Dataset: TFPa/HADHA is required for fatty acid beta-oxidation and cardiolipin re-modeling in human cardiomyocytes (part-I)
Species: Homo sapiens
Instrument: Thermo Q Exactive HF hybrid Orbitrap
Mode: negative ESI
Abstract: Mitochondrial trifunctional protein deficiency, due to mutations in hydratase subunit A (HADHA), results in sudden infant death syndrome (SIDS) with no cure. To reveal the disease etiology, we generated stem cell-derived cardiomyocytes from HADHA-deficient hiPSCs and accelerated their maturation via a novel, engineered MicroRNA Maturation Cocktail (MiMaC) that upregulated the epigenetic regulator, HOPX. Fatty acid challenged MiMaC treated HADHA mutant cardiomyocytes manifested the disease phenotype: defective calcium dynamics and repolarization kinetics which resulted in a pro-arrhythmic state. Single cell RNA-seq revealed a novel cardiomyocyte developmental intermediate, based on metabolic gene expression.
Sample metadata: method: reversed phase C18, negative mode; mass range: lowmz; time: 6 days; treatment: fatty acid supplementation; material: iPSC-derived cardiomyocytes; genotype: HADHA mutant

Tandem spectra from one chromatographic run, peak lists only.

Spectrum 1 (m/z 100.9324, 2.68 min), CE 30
* 99.925 69.9
* 100.932 100.0

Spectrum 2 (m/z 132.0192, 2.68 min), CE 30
* 77.013 100.0
* 91.029 28.6
* 94.962 18.3
* 129.936 19.1

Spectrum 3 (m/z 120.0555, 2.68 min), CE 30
* 93.007 4.3
* 120.055 100.0

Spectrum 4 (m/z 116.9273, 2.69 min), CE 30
* 90.008 1.8
* 99.925 23.1
* 116.927 100.0

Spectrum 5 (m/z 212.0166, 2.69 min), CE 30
* 92.049 27.5
* 134.027 6.0
* 136.043 21.8
* 141.001 30.1
* 146.096 46.5
* 148.112 100.0
* 156.012 23.1

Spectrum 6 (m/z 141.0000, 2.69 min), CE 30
* 132.984 100.0

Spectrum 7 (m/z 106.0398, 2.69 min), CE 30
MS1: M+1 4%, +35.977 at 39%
* 90.899 2.9
* 91.694 2.5
* 106.040 100.0

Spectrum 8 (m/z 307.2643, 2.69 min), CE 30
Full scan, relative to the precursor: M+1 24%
* 118.968 0.7
* 224.934 0.9
* 307.264 100.0

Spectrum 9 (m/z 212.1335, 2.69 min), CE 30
* 92.049 28.0
* 134.027 7.2
* 136.043 21.9
* 141.000 30.0
* 146.097 46.2
* 148.112 100.0
* 156.011 18.3

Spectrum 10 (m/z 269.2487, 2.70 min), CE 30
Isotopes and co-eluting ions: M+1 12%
* 159.014 0.6
* 187.009 0.5
* 269.249 100.0

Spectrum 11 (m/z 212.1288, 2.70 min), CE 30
* 92.049 27.3
* 136.043 20.3
* 141.000 31.3
* 146.096 44.3
* 148.112 100.0
* 156.011 18.9

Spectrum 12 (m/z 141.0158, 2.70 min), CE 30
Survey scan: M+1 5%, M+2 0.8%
* 93.123 22.5
* 124.992 25.9
* 141.019 100.0
